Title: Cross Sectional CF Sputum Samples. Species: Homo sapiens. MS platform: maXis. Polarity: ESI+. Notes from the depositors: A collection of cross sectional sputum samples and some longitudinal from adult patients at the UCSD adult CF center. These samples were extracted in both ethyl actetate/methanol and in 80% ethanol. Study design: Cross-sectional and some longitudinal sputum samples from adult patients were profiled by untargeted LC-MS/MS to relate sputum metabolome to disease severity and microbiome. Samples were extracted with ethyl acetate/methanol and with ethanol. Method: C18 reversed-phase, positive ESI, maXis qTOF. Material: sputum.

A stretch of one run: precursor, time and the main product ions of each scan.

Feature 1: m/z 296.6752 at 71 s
 mass/charge   norm. int.
=========================
     84.0825           11
     85.0881           14
     86.0941           15
     96.0443           13
     98.0595           11
    103.0483           11
    112.8825           14
    119.8816           11
    120.0536           10
    120.0797           49
    120.1037           10
    126.0490           11
    129.1004          100
    130.0823           12
    130.9751           10
    132.0763           11
    134.0691           14
    136.0745           13
    137.0409           15
    149.0644           14
    150.1537           12
    152.0917           13
    159.1013           11
    166.0910           11
    186.1272           15
    205.9966           13
    220.1200           14
    232.1029           10
    237.0811           10
    237.1208           12
    246.0938           11
    258.1380           11
    262.1426           12
    281.0297           11
    285.1840           12
    288.0312           10

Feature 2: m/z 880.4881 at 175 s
 mass/charge   norm. int.
=========================
    126.0559           13
    136.0631           15
    150.1028           16
    168.0735           17
    215.1355           13
    216.0923           14
    217.0783           15
    240.0936           14
    259.0876           17
    261.0916           15
    279.2965           13
    303.8398           13
    309.1891           13
    357.1757           13
    365.1963           13
    377.0912           14
    410.1346           14
    436.2672           39
    437.2733           17
    453.1702           14
    458.2711           14
    461.2208           14
    509.2260           14
    523.3002           14
    562.2203           14
    567.3415           14
    660.1996           13
    675.3435           17
    703.3547           14
    743.3704           14
    761.1887           15
    820.3108           13
    853.7303           14
    876.2839           15
    878.3773           15
    880.4872          100

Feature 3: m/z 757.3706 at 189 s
 mass/charge   norm. int.
=========================
     63.9500            9
    116.0708            9
    136.0814            9
    141.8483            9
    161.0732           10
    215.1373           10
    217.1130           11
    226.1150           10
    227.0672            9
    244.1202           14
    270.1112           19
    273.1212            9
    286.1274           13
    287.1319           28
    301.1055           10
    303.1633           11
    312.1775           11
    380.1634            9
    398.1704           31
    398.2241           10
    399.1690           12
    429.2657            9
    502.2599           11
    515.2436          100
    515.3132           14
    516.2511           30
    516.8707           10
    542.1843           10
    617.3459           10
    623.4276           10
    642.7846            9
    644.3934           10
    686.2503            9
    702.7683           13
    707.4382           10
    757.3647           16

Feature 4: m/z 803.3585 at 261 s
 mass/charge   norm. int.
=========================
    118.0862           18
    120.0821           18
    140.0641           17
    159.0889           22
    167.0826           18
    201.0901           16
    217.0956           17
    228.0594           17
    231.0925           17
    239.1210           21
    241.1325           17
    243.1370           16
    253.0594           19
    257.1330           16
    259.1419           17
    268.1049           16
    292.1246           17
    332.1424           19
    388.1965           17
    420.9743           18
    428.2466           19
    457.2627           16
    481.2774           17
    491.0739           17
    512.2985           17
    515.2363           17
    515.2770           17
    537.2202           18
    542.7867           16
    551.3280           18
    622.8029           15
    674.3564           17
    690.3016           20
    746.2776           16
    749.8172           25
    803.3590          100

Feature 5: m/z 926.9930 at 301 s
 mass/charge   norm. int.
=========================
    200.1385           12
    207.1080           13
    215.1026           13
    232.1727           12
    245.1374           14
    265.0702           13
    279.1866           10
    281.1498           10
    320.1307           14
    328.1856           13
    342.9825           12
    353.2339           10
    396.1684           14
    413.7090           13
    443.2544           10
    505.2409           11
    509.2636           15
    521.8683           14
    528.3005           11
    558.2815           10
    693.6658           10
    695.4209           12
    709.3508           12
    723.8626           10
    728.9043           10
    786.4084           11
    786.9109           10
    787.4352           11
    791.7252           11
    798.4630           10
    835.9620           13
    837.0601           11
    922.0019           35
    923.0154          100
    924.0226           18
    924.1771           11

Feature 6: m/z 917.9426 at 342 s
 mass/charge   norm. int.
=========================
     86.0960           92
    104.1048           64
    170.0689           94
    211.0460           61
    303.1263           57
    336.1216           79
    356.0717           58
    396.1924           71
    408.0918           61
    419.2264           57
    429.2333           57
    465.8514           60
    471.9944           60
    478.1862           69
    491.1710           57
    568.3549           61
    594.0867           67
    637.7050           57
    640.7509           62
    722.9003           69
    731.2732          100
    776.3125           78
    785.6958           71
    792.0051           76
    797.9857           79
    798.8957           61
    802.4282           72
    820.8969           60
    825.0942           69
    834.7900           74
    848.3828           93
    861.1924           62
    864.4391           69
    879.9147           58
    899.7861           67
    902.7343           75

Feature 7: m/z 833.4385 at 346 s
 mass/charge   norm. int.
=========================
    101.0689           14
    140.0647           12
    158.0150           12
    176.0627           12
    187.1116           13
    188.1054           17
    196.0647           15
    203.0995           11
    213.0985           11
    240.1427           13
    274.0915           13
    308.7696           11
    312.1637           15
    352.1587           13
    366.9114           13
    371.2307           11
    381.1319           14
    389.9062           12
    437.1920          100
    438.2112           22
    439.2247           13
    444.9091           11
    467.2254           11
    479.7393           15
    498.0147           15
    502.1847           13
    509.8763           13
    575.4812           13
    576.0297           12
    585.2802           11
    668.9573           13
    687.4441           13
    727.3433           12
    793.4938           11
    816.7896           12
    830.5277           11

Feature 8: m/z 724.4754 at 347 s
 mass/charge   norm. int.
=========================
     60.9218            6
     86.0942            7
    129.0996            9
    134.0158            6
    136.0746            8
    146.9822            6
    158.0251            9
    168.0838            6
    184.0731            6
    186.0879            6
    187.1362            7
    211.1443            7
    245.1220            6
    311.2058            6
    325.2266            7
    343.0637            7
    370.9974            5
    383.8615            8
    437.1930          100
    437.2468            9
    437.3273            6
    438.1964           47
    438.2507            7
    439.2000           11
    456.2222            6
    461.9681            6
    495.3037            7
    508.8761            5
    512.9561            6
    515.2549            6
    520.2079            6
    529.3201            6
    559.1606            7
    597.0203            6
    618.3810            6
    640.9575            7

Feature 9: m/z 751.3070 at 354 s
 mass/charge   norm. int.
=========================
    119.1083           10
    120.0794           22
    129.1052           11
    169.1346           10
    182.0722           10
    227.9548           11
    228.1709           11
    252.1026           10
    261.0950           10
    267.1949           10
    272.0159           15
    275.0967           10
    284.8792           10
    286.0044           13
    314.9770           12
    337.1006           21
    338.1100           17
    338.3197           11
    354.0196           11
    362.2774           10
    372.7382           10
    404.8141           10
    437.1910          100
    438.1960           22
    439.2089           11
    455.0303           13
    460.7261           17
    460.8456           12
    465.0630           10
    469.1705           11
    487.2673           10
    499.2763           10
    500.8633           14
    512.3400           12
    537.8158           10
    619.3263           11

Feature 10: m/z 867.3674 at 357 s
 mass/charge   norm. int.
=========================
    101.0706           10
    149.1348            8
    157.1291           10
    174.0689            9
    193.0588            7
    210.0911           10
    230.1023            8
    235.0957           10
    267.1553            8
    275.1390            9
    278.1578            9
    304.9633            7
    357.7240            9
    367.6542            8
    372.1389            8
    398.7128            9
    437.1924           12
    438.1943           20
    439.2246            9
    450.7860            8
    453.1658          100
    453.2203            8
    454.1659           24
    454.2261            9
    455.1680           20
    514.8213            9
    550.2642           10
    585.4238            8
    588.3037            8
    589.0368            8
    630.6960            8
    663.2621            8
    737.0363            8
    748.8539            9
    758.5356           10
    776.9105           10

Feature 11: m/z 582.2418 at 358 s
 mass/charge   norm. int.
=========================
    135.0007            9
    150.1002            9
    150.1732           13
    162.1119           10
    167.0440           11
    167.1108           11
    177.0109           13
    210.0392           13
    233.0731            9
    255.8467           12
    270.8919           13
    273.1049           11
    274.1210           12
    275.0566           14
    280.8432           10
    331.9794           13
    337.1171           12
    346.0597           14
    349.8458            9
    349.9685           10
    351.2154           10
    396.8533            9
    401.2175           12
    406.9679           10
    437.1939          100
    438.1950           16
    440.1875            9
    470.2250            9
    479.1515           12
    506.2019           10
    510.2218           10
    525.2250           11
    540.2886           11
    551.2112           11
    565.2689           11
    569.2223           11

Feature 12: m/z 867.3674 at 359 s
 mass/charge   norm. int.
=========================
    155.0851            8
    176.0707            8
    191.8208            7
    198.0852            7
    215.1144            6
    227.1388            7
    253.1481            7
    262.1332            7
    277.1510            6
    279.1734            6
    280.9133            7
    284.0641            6
    297.1373            7
    298.3070            9
    299.8059            7
    340.0473            8
    347.0147            9
    394.3112            6
    395.2118            7
    437.1955            7
    438.1980            8
    439.1927           12
    453.1670          100
    454.1657           46
    455.1722           10
    456.1705            8
    529.1370            6
    538.5436            7
    542.9352            7
    546.9772            7
    573.8802            7
    576.2924            8
    577.1530            7
    624.3322            7
    723.5473            7
    777.2656            7

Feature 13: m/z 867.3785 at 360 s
 mass/charge   norm. int.
=========================
    118.0000            8
    152.0773            9
    157.0945            8
    162.0540            7
    183.1063            8
    201.0651            6
    219.0717            7
    220.0232           10
    256.8912            7
    322.9401            7
    348.0306            6
    375.2101            7
    415.1909            6
    437.1948           33
    439.1796            7
    453.1664          100
    453.2509           12
    453.7420            7
    454.1657           23
    454.2657            8
    455.1694           32
    456.2099            6
    457.2592            7
    475.1227            8
    485.6888            7
    519.0438            6
    525.9963            7
    527.1139            7
    547.8524            8
    572.8718            7
    603.5815            7
    628.1387            6
    648.8486            6
    675.2046            7
    675.7833            6
    810.1345            6

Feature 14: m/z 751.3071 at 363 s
 mass/charge   norm. int.
=========================
     77.0520            8
    119.0819            5
    136.0746            5
    167.0439            7
    184.0674            5
    187.1413            5
    200.1777            6
    203.1021            5
    258.1379            5
    267.1096            5
    283.1263            7
    297.1198            5
    306.1654            7
    313.1863            7
    313.3658            5
    317.9537            5
    334.8868            6
    337.1998            5
    338.1106            5
    385.2759            6
    400.0394            5
    417.2136            5
    433.3282            5
    437.1912          100
    437.7820            5
    438.1979           33
    439.1882           15
    439.2272            9
    440.2271            5
    496.9900            6
    521.1324            5
    532.2458            6
    538.1417            5
    596.0967            5
    616.9719            6
    638.0809            5

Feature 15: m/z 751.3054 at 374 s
 mass/charge   norm. int.
=========================
     76.9039           14
    129.1005           10
    176.0549           12
    184.0659           12
    228.1316           10
    250.1208           10
    264.9247           11
    288.0854           11
    304.9531           12
    335.2199           10
    337.1031           61
    338.1057           12
    338.1438           11
    341.2068           11
    348.9468           11
    355.6969           13
    361.2900           12
    385.2670           13
    435.1847           10
    436.9656           16
    437.1319           10
    437.1940          100
    437.3148           10
    438.1945           34
    439.2269           10
    440.4424           10
    447.2984           10
    464.7838           12
    493.1470           10
    511.1117           10
    554.2310           10
    571.4589           13
    575.1308           12
    600.3083           10
    646.3287            9
    647.0364           12

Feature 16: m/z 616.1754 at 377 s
 mass/charge   norm. int.
=========================
     95.0845           10
    110.0702           13
    119.0886            9
    159.0916           12
    187.0356            9
    189.1595            8
    256.8974            9
    265.0155            9
    288.9399            8
    292.9036           11
    306.9178            9
    319.0045           10
    320.0919           11
    326.9858           11
    337.2723           22
    346.0528            8
    347.9785           11
    374.2516            9
    407.7469           10
    414.8019            9
    437.1851           13
    437.2484            9
    438.1974           12
    446.7649           10
    457.2377            9
    472.1114            8
    472.1935            9
    484.2438            9
    485.2565            9
    498.1617           17
    527.1410            8
    557.1635           45
    557.2209           17
    558.1649           23
    614.1760            9
    616.1738          100

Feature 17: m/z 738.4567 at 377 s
 mass/charge   norm. int.
=========================
    100.0739            9
    147.1172           11
    184.0702           20
    188.1138            9
    193.0481           11
    201.1214           11
    204.0499           10
    215.1379           13
    233.0218            9
    259.1071            8
    266.1558           10
    285.0501           12
    292.1590            8
    304.9706           10
    312.6876           10
    323.1579            9
    324.1342           13
    324.2556           12
    325.3092           10
    326.2529           10
    352.9429           10
    365.0407            9
    421.2481           11
    427.3494           12
    436.8993           12
    437.1938          100
    438.1926           41
    438.2577           13
    439.2020           31
    440.1881            9
    481.1123           10
    506.2926            9
    513.1274           11
    520.3259            9
    540.3124           10
    639.0517            9

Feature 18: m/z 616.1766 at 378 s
 mass/charge   norm. int.
=========================
     99.0780            6
    125.9510            6
    155.0068            8
    176.9899            7
    185.1265            6
    185.1644            6
    202.0867            7
    230.1237            6
    235.1569            7
    248.9997            6
    263.1997            7
    274.1049            7
    275.9246            5
    280.9267            7
    282.2811            6
    327.1043            6
    337.2704           10
    337.9026            8
    338.2791            8
    345.8382            6
    357.0667            5
    362.1899            7
    368.9326            5
    383.0479            7
    437.1884           25
    438.1926           10
    464.7668            6
    555.1655           10
    556.8267            5
    557.1647           54
    557.2399           11
    558.1689           10
    558.3571            7
    588.1114            6
    614.1794           14
    616.1746          100

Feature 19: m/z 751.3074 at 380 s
 mass/charge   norm. int.
=========================
     97.0680            9
    124.0772            6
    128.9018            6
    155.0702            8
    172.1283            6
    183.1275            7
    185.0750            8
    215.2309            6
    235.1598            6
    253.1195            6
    268.1603            8
    319.9600            6
    324.3988            6
    335.2146           13
    336.1834            6
    336.2216            6
    337.1032           81
    338.1107            6
    338.1583            8
    338.2983            9
    339.1277            8
    342.8978            7
    388.2593            7
    415.2146            6
    426.7615            6
    437.1940          100
    437.2580           15
    438.1974           22
    439.1975           10
    442.1755            6
    442.3257            8
    444.8378            7
    454.1648            6
    478.2383            7
    503.0403            6
    613.0778            6

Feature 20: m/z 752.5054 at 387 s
 mass/charge   norm. int.
=========================
    120.0821           17
    128.1109            9
    134.9985           10
    201.1213           10
    222.8866            9
    244.1208           12
    269.2293           10
    276.8037           10
    303.1273            9
    307.0953            9
    337.1024           34
    337.2561            9
    338.1146            9
    338.1987           10
    338.3036           36
    338.3596           13
    339.1901           10
    339.2194           11
    339.3051           16
    339.3586           10
    340.3004           20
    363.2690            9
    408.7468           14
    433.1509           10
    437.1939          100
    438.1943           17
    439.1996           12
    471.9557           12
    522.2621            9
    546.2477            9
    588.2126           12
    593.0826           10
    594.3226            9
    594.4631           11
    602.3264           11
    631.8303           10

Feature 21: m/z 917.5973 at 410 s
 mass/charge   norm. int.
=========================
     83.8984            7
     95.9391            6
    167.9812            8
    177.9774            6
    184.0728            6
    216.0643           11
    223.2692            7
    227.0845            7
    266.2910            6
    308.2769            6
    339.2886           34
    339.3506            8
    340.2941           14
    340.3328           13
    341.0226            7
    416.3693            7
    417.2216            9
    419.2477           12
    420.2872            9
    421.2070           10
    422.3209            7
    433.6757            6
    438.2961           66
    439.2993           33
    459.2448            7
    461.2881            7
    462.2934           43
    463.2842           10
    474.1772            6
    480.3045          100
    481.3107           22
    482.2570           83
    482.3553           18
    483.2621           20
    502.2871            9
    653.5544            6

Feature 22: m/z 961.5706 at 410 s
 mass/charge   norm. int.
=========================
    104.1047           14
    140.0663           13
    155.0007           13
    155.0180           15
    160.0957           14
    184.0748           31
    309.0033           12
    316.8770           16
    339.2855           32
    363.0372           14
    393.8726           12
    414.1939           12
    417.2379           41
    419.2509           14
    422.2128           12
    438.2979           37
    439.2928           29
    460.2939           22
    462.2996           16
    480.3054           64
    481.2769           14
    481.3185           19
    482.2601           22
    482.3398           18
    483.2632           16
    484.2798           22
    500.2392           14
    504.3360           16
    518.3325           13
    522.3544          100
    523.3607           22
    524.2708           77
    525.2780           25
    526.2455           13
    624.3908           14
    775.8739           12

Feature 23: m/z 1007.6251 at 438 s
 mass/charge   norm. int.
=========================
     76.9301            5
    104.1069            6
    124.0175            5
    143.9540            5
    184.0717           22
    198.8106            6
    216.0602           13
    249.0970            5
    255.1479            5
    318.7062            5
    334.2437            5
    341.3038           43
    342.3025           17
    364.2775            5
    421.2702            7
    422.2623            5
    464.3090           23
    465.3190            5
    466.3066            5
    478.2473            5
    482.3221          100
    483.3228           37
    484.3292            6
    490.3082            5
    504.2996           17
    505.3059            5
    508.2997            5
    518.7852            5
    524.3683           38
    525.3734           18
    526.2903           46
    527.2917           17
    528.2892            5
    532.3819            5
    546.3612            5
    646.2227            5

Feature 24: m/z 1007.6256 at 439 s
 mass/charge   norm. int.
=========================
    105.1377            8
    106.0533            7
    135.0307            7
    140.0688            8
    184.0710           25
    185.0836            7
    208.0703            8
    217.0751            6
    248.9744            7
    300.0088            7
    311.3155            7
    341.3032           45
    342.2975            7
    405.1772            7
    421.2736           14
    436.7450            8
    464.3113           24
    465.2250            9
    465.3133           11
    467.2295            7
    482.3207          100
    483.3249           59
    484.3241           26
    486.2943            6
    503.4638            8
    504.3050           14
    504.3831            8
    508.2999            6
    524.3687           37
    525.3727           16
    526.2865           93
    526.3687           11
    527.2938           15
    528.2845           16
    548.2841            8
    571.2890           11

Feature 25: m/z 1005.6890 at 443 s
 mass/charge   norm. int.
=========================
     47.9789            7
     92.8664            6
    101.0227            6
    104.1048           13
    184.1001            5
    254.1200            6
    301.1429            5
    337.0918            6
    341.2912            6
    359.8518            5
    416.8529            6
    439.2124            5
    464.3102            8
    475.0789            6
    479.3153            7
    482.3221           15
    483.3193            8
    506.3635            8
    523.8596            6
    524.3691          100
    525.1616            5
    525.3738           68
    526.2804            8
    526.3788            5
    527.2839            7
    546.2755            5
    546.3505           36
    547.3542           14
    548.3516            6
    554.3057            6
    598.9549            5
    629.2744            7
    766.8041            6
    890.9054            5
    975.5272            6
   1004.1151            6

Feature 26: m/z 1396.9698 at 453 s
 mass/charge   norm. int.
=========================
    228.0411            4
    262.8607            5
    307.1679            7
    313.3411            6
    333.0811            5
    358.1750            7
    421.2880            4
    423.3042            5
    442.5217            5
    462.6640            4
    463.8407            5
    466.0096            4
    466.3264          100
    466.4259            5
    467.3261           18
    468.3282           10
    488.3076            5
    504.2845            5
    526.2456            4
    642.3814            6
    706.5255            4
    732.5522            4
    754.4943            4
    755.5103            4
    830.7387            5
    920.4027            5
    930.6598            7
    931.6514           15
    932.6551            9
    932.7233            5
    933.6490            7
    934.6590            6
   1054.5979            5
   1055.0046            5
   1317.8024            5
   1394.4868            5

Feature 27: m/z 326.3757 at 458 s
 mass/charge   norm. int.
=========================
     91.0515           13
     95.0824           11
    102.9216           11
    119.0842            9
    133.0995           14
    137.0199            7
    184.2077            9
    186.2209           49
    187.2202           10
    197.1070           10
    209.9153           10
    216.9725            7
    217.0721           11
    223.8727            8
    225.1118            7
    264.2607            4
    266.1392            6
    310.1507            5
    326.3740          100

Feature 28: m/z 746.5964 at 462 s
 mass/charge   norm. int.
=========================
     91.0535            7
    117.0689           10
    125.0091           15
    133.0874           11
    133.1043            9
    134.1039            7
    147.0112            8
    177.1064            9
    184.0741          100
    185.0750           13
    186.0765            9
    187.1227            7
    261.2523            6
    309.1928            6
    360.2671            9
    361.2653            8
    364.2789            9
    385.2733           16
    387.2773            7
    394.1104            9
    400.9873            9
    408.0240            7
    441.2650            7
    446.2651            7
    469.9198            8
    472.1764            8
    474.8454            7
    504.3304            7
    536.3074           10
    537.2958            9
    548.3363            9
    623.4937            8
    645.3441            7
    672.3406            7
    744.5770            9
    746.5863           11

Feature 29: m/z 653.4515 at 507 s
 mass/charge   norm. int.
=========================
    107.0545            6
    149.0573            5
    161.0865            5
    163.1133           11
    165.1689            5
    178.9977            5
    213.0756            5
    219.1745           10
    221.1510            5
    247.9094            6
    259.0272            5
    259.1722            5
    267.1228           43
    270.0946            5
    301.2639            6
    323.1849           45
    324.2131            5
    325.2869            5
    341.1777            5
    345.2287            6
    348.7021            6
    349.2108          100
    349.2703            5
    350.2144           31
    351.2259            7
    355.3935            5
    376.0190            5
    387.1881            7
    415.0410            5
    415.1700           14
    433.1782           16
    471.2372           12
    489.2617            7
    527.2977           10
    528.3102            5
    583.2576            6

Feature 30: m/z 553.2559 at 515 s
 mass/charge   norm. int.
=========================
     93.0677            9
     98.9851            9
     99.0405            6
    119.0863           11
    129.0464           13
    131.0800            7
    134.0693           13
    198.9761            8
    228.0266            5
    243.1063           10
    261.1077            8
    264.1276            9
    265.1320            7
    279.0740            8
    299.0562            5
    299.3553           11
    312.2800           12
    313.1553            9
    313.2257            9
    316.3259            8
    323.0793            8
    361.2675            7
    379.2214            9
    401.3335           10
    413.1800            7
    419.1824           16
    420.1894            8
    421.2114            6
    433.3787            5
    462.1221            9
    484.2919            5
    498.2770            8
    517.3102            6
    532.5405            4
    551.3334            5
    553.2554          100

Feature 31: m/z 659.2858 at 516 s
 mass/charge   norm. int.
=========================
    128.9606            6
    130.1054            8
    185.0373            9
    200.8537            9
    230.1539            8
    242.0258            7
    248.1661            6
    249.1284            9
    294.2217            7
    297.2780            9
    306.8830            7
    313.2503            6
    345.1436            9
    362.0993            7
    391.1551            9
    391.1815            8
    393.0898            7
    414.3729            7
    415.1866            6
    423.2346            9
    445.3709            7
    494.3399            9
    501.3525            6
    515.3769            7
    526.1920            9
    529.3295            6
    551.3100            7
    581.2289            8
    582.2401           12
    583.2557           19
    583.3102            7
    589.3320            7
    623.6572            9
    639.3055           11
    640.4193            6
    659.2866          100

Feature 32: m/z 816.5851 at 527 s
 mass/charge   norm. int.
=========================
     89.0201            4
    135.1186            5
    138.8505            4
    144.0613            4
    146.9788            7
    158.9586            4
    159.1115            5
    184.0724          100
    185.0740           17
    205.1104            4
    302.0544            4
    337.2689            5
    391.3720            4
    419.1656            5
    449.2219            5
    499.2713            5
    554.2590            4
    629.5588            5
    634.8120            5
    635.5587            5
    674.7133            4
    696.4650            5
    721.4689            6
    754.5307            7
    755.5071            7
    756.4985            5
    757.4198            4
    757.5165            8
    757.7262            6
    759.5122            4
    761.5480            4
    812.6054            5
    814.5715            8
    816.5862           12

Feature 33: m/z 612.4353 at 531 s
 mass/charge   norm. int.
=========================
    104.1055           33
    105.1053            9
    146.9822           10
    165.0845            9
    166.1231           12
    176.9926            9
    200.8875           10
    223.0974           14
    257.0281           12
    257.0982           10
    273.9832           14
    301.2174           11
    306.1243            9
    315.1179           11
    315.1531            9
    328.0759           11
    332.1686            9
    336.3588           10
    338.1074            9
    339.1061           10
    346.3450            9
    351.9536           12
    373.2639           17
    410.2636           10
    431.3408           11
    464.3127           10
    466.3368            9
    484.1563           13
    501.1166           10
    552.9636            9
    553.3588          100
    553.4920            9
    554.3652           40
    555.3742           15
    610.4174           15
    612.4435           18

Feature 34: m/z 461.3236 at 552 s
 mass/charge   norm. int.
=========================
     91.0518            8
    133.0999            7
    137.0623           11
    149.0965            9
    151.0691            5
    159.1194            8
    163.0097           10
    169.1063            9
    171.1053           12
    184.8943           11
    185.0809            7
    185.1296           10
    239.1555           12
    247.1060           10
    251.1190           10
    253.9242            6
    264.2075            9
    289.2885           10
    292.2206            6
    292.2988            9
    319.8364            9
    329.1684           10
    337.0561            7
    338.1812            9
    385.2969           10
    390.8343            6
    420.2132            6
    427.3419            7
    443.2221            6
    461.3243          100

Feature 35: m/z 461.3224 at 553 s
 mass/charge   norm. int.
=========================
     52.9743            8
     95.0883           11
     99.0008            9
    125.0023            7
    127.0667           11
    133.0904            7
    139.1129            9
    140.0430           11
    141.0517            6
    141.9171           13
    145.1010            7
    177.1009           12
    194.0740           11
    206.9336           11
    208.1048           13
    226.9530           12
    233.2219            9
    239.1633            8
    249.1345           11
    296.0965            8
    296.8050            7
    357.1529            6
    372.2005            5
    421.1784            9
    432.3732            9
    458.3474            9
    459.3107            9
    459.6592            6
    461.3221          100

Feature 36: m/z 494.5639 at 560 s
 mass/charge   norm. int.
=========================
     80.9514            3
     81.0695            3
     85.1027            3
    146.8759            3
    152.1505            3
    160.0279            2
    165.8334            3
    184.0701            3
    210.9303            2
    215.1870            3
    226.8689            3
    239.0870            3
    241.2713            2
    242.2834            4
    267.1519            2
    270.3166            3
    283.2602            3
    286.1448            2
    292.1822            3
    322.3395            2
    330.1711            2
    347.2699            3
    349.1618            2
    373.3593            3
    409.0839            3
    419.0429            3
    425.6613            2
    435.2049            2
    436.4706            2
    437.1811            2
    470.1860            3
    488.1836            3
    488.3769            2
    492.2903            2
    492.3785            3
    494.5630          100

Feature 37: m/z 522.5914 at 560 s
 mass/charge   norm. int.
=========================
     77.9165           18
     97.0992           13
    105.0765           10
    155.0131           14
    167.9753           16
    184.0818           19
    190.0872           10
    258.9594           12
    259.1642           18
    282.3074           18
    283.1699           22
    320.8564           18
    337.0987           15
    341.3055           12
    348.3599            9
    350.3716           14
    367.0672           12
    368.3786           11
    377.2953            7
    381.3438           11
    399.1970           11
    448.3579           19
    465.2430           27
    489.1101           16
    517.3455           11
    519.6722            7
    520.3613           11
    520.5809           14
    522.5950          100

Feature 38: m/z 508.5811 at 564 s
 mass/charge   norm. int.
=========================
     86.0962           10
    105.0728           16
    151.0105           12
    160.0411            9
    176.0632           11
    181.0250            4
    185.0755            6
    188.0296            7
    207.2202            9
    217.0992            7
    254.2506            7
    254.2760            9
    256.2961            6
    260.3057           11
    265.2846            5
    268.2914            7
    307.0229            9
    322.3478            8
    324.3675           15
    360.3582            7
    373.2454            6
    381.3309            8
    401.1590            6
    408.1935           11
    441.3366            8
    447.2322            8
    449.2524            7
    462.1059            6
    486.6888           11
    492.5479            5
    503.1444            8
    505.2557            8
    505.9575            5
    506.5479            6
    508.5834          100

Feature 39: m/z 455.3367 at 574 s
 mass/charge   norm. int.
=========================
     79.0492           10
    153.0541          100
    154.0576           12
    171.0621           15
    172.1992           12
    195.0117           10
    199.0690           11
    202.2143           10
    215.1179            8
    216.1776            8
    226.2474           12
    227.2519           12
    230.1423           10
    240.2605            9
    249.1603            9
    254.2791           15
    258.2698            8
    260.1742            9
    265.1130           10
    282.2784           10
    282.3085            9
    296.1691            8
    298.2666           10
    310.3304           11
    310.3549           12
    311.1785           14
    319.1329            7
    339.3374           12
    354.3343            6
    395.3709           12
    426.1880           12
    436.4853            8
    452.5239           28
    453.2939            9
    453.4293            8
    453.5309            8

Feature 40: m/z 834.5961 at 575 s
 mass/charge   norm. int.
=========================
     84.9197           13
    123.1206           11
    134.0650           13
    141.1678           11
    146.9834           41
    155.0013           11
    184.0737          100
    187.0822           12
    200.1391           12
    229.1090           12
    236.2360           22
    249.1477           12
    275.1828           12
    296.1212           13
    318.1287           11
    336.1480           36
    336.1735           12
    433.0154           11
    474.4736           18
    492.4758           43
    493.4263           13
    513.7500           11
    597.4929           15
    649.5139           34
    653.5616           11
    673.6567           14
    766.5646           37
    771.4969           11
    772.5084           15
    773.5117           63
    774.5101           12
    778.5735           12
    779.5166           14
    831.5790           20
    832.5798           52
    834.6085           11
